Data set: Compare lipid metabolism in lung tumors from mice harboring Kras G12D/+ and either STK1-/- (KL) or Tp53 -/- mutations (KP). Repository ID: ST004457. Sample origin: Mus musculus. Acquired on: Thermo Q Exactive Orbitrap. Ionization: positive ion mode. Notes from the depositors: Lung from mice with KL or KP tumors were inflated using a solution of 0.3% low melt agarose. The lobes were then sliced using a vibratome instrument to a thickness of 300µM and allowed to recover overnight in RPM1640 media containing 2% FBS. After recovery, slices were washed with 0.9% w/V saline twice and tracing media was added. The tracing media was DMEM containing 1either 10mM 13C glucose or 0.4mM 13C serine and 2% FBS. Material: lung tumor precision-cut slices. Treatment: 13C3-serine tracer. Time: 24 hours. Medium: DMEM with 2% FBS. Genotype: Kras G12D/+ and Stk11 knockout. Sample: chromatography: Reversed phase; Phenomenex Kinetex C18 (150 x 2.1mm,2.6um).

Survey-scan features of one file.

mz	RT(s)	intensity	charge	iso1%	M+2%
418.989	115	1.3e6	-	-	-
282.096	115	8.7e5	-	-	-
355.046	115	8.5e5	-	-	-
608.104	115	7.8e5	-	-	-
588.940	116	1.3e6	-	-	-
366.949	116	8.9e5	-	-	-
434.008	117	3.0e6	-	-	-
448.952	118	7.0e5	-	-	-
506.958	119	8.8e5	-	-	-
286.970	119	7.6e5	-	-	-
283.115	119	9.3e5	-	-	-
530.981	120	2.7e6	1	14	-
311.089	120	1.3e6	-	-	-
588.960	120	7.3e5	-	-	-
612.985	120	1.4e6	-	-	-
531.002	121	2.3e6	-	-	-
284.993	121	2.0e6	-	-	-
448.999	121	1.4e6	-	-	-
295.115	121	1.1e6	-	-	-
448.978	122	4.2e6	1	12	7
374.962	122	9.7e5	-	-	-
292.959	122	2.9e6	1	6	-
299.089	122	1.1e6	-	-	-
514.924	122	9.2e5	-	-	-
456.966	123	1.4e6	-	-	-
310.040	123	7.7e5	-	-	-
308.991	124	1.1e6	-	-	-
472.997	124	7.8e5	-	-	-
613.005	124	1.4e6	-	-	-
620.972	124	8.7e5	-	-	-
366.975	125	2.9e6	-	-	-
390.994	126	1.6e6	-	-	-
538.969	126	1.4e6	1	17	-
357.131	129	1.2e6	-	-	-
341.157	130	9.6e5	-	-	-
313.105	130	8.7e5	-	-	-
295.094	130	7.5e5	-	-	-
267.120	132	1.1e6	-	-	-
279.120	134	8.9e5	1	14	-
269.135	137	8.0e5	-	-	-
313.162	137	7.0e5	-	-	-
273.084	140	7.3e5	-	-	-
327.178	144	9.7e5	-	-	-
325.162	144	7.5e5	-	-	-
355.172	149	8.3e5	1	19	-
295.151	153	7.2e5	-	-	-
344.984	167	1.2e6	-	-	-
297.131	168	9.1e5	1	13	-
262.982	181	8.6e5	-	-	-
311.146	193	7.8e5	1	14	-
334.186	225	8.7e5	-	-	-
266.173	240	4.5e6	-	-	-
336.202	257	1.1e6	-	-	-
353.232	260	1.7e6	1	23	-
287.244	261	3.1e6	-	-	-
375.214	261	2.8e6	1	23	2
317.211	261	1.7e6	1	22	-
335.221	261	1.7e6	1	23	-
299.200	261	7.9e5	1	18	-
318.191	263	1.2e6	1	17	-
268.188	273	1.8e6	1	14	-
399.199	277	8.4e5	1	19	-
294.204	282	8.3e5	1	19	-
254.211	282	7.3e5	1	16	-
378.212	284	2.9e6	1	18	-
298.178	288	1.1e6	-	-	-
362.217	289	2.2e6	1	18	-
271.227	290	8.3e5	1	20	-
341.232	292	8.7e5	1	20	-
418.243	292	7.1e5	1	17	-
329.174	292	7.1e5	1	21	-
452.249	293	1.1e6	1	17	-
250.178	296	1.7e6	1	22	-
516.208	298	2.9e6	1	27	8
343.188	298	1.3e6	1	15	-
279.193	298	9.1e5	1	14	-
449.149	300	1.4e6	1	19	-
466.175	300	1.1e6	1	19	-
387.180	303	2.5e6	1	25	-
383.167	304	1.4e6	1	18	-
306.290	306	7.5e5	1	15	-
300.290	307	1.2e6	1	19	-
310.235	309	1.1e6	1	18	-
263.201	312	3.0e6	1	19	-
303.193	312	1.7e6	1	17	-
313.237	313	2.0e6	1	19	-
327.008	313	1.8e6	1	10	93
256.227	316	9.4e5	1	14	-
302.305	318	2.0e6	1	18	-
644.458	318	7.1e5	1	33	7
337.105	323	7.4e5	1	19	-
293.209	323	1.2e6	-	-	-
271.227	324	8.8e5	-	-	-
285.242	324	8.7e5	1	21	-
433.331	327	2.7e6	1	28	4
702.500	328	9.0e5	1	32	6
257.222	329	7.2e5	1	14	-
317.247	330	8.0e5	1	20	-
297.242	332	1.6e6	1	18	-
325.201	333	7.7e5	1	21	5
